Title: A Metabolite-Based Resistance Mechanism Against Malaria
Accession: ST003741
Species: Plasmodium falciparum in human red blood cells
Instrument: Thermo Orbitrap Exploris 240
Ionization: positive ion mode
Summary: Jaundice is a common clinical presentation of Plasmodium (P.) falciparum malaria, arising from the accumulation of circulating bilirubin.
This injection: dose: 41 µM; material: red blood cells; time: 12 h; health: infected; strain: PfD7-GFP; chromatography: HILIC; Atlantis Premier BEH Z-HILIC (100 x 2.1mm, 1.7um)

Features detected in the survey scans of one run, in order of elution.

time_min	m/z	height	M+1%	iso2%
17.51	799.7874	1.1e5	-	-
17.51	793.6306	8.4e4	-	-
17.52	182.1649	1.2e5	-	-
17.52	840.8895	7.0e4	-	-
17.54	144.1382	7.0e4	-	-
17.55	115.1228	5.9e5	-	-
17.55	113.1072	5.3e5	7	-
17.55	72.0807	2.8e5	-	-
17.55	143.1541	1.2e5	-	-
17.55	156.1494	1.0e5	-	-
17.55	117.1385	7.2e4	-	-
17.55	159.1490	7.0e4	-	-
17.57	184.1806	2.0e5	-	-
17.57	114.0911	1.4e5	-	-
17.57	157.1333	1.3e5	-	-
17.60	102.1275	3.6e5	-	-
17.60	194.1173	2.8e5	-	-
17.63	167.1541	1.8e5	-	-
17.65	115.1228	5.5e5	8	-
17.66	116.1068	1.1e5	-	-
17.69	118.0861	2.8e5	7	-
17.74	194.1173	2.7e5	-	-
17.86	113.1072	3.9e5	-	-
17.97	171.1490	2.4e5	-	-
18.08	194.1173	2.0e5	-	-
18.13	113.1071	4.0e5	-	-
18.26	111.0914	5.7e5	-	-
18.26	115.1227	3.2e5	-	-
18.36	111.0914	5.3e5	-	-
18.36	74.0976	1.3e5	-	-
18.82	194.1172	1.4e5	-	-
18.86	60.0443	3.1e5	-	-
19.05	194.1172	1.5e5	-	-
19.31	194.1172	1.6e5	-	-
19.40	239.1486	4.2e5	-	-
19.43	194.1172	1.6e5	-	-
19.68	194.1171	1.6e5	-	-
19.85	194.1172	1.6e5	-	-
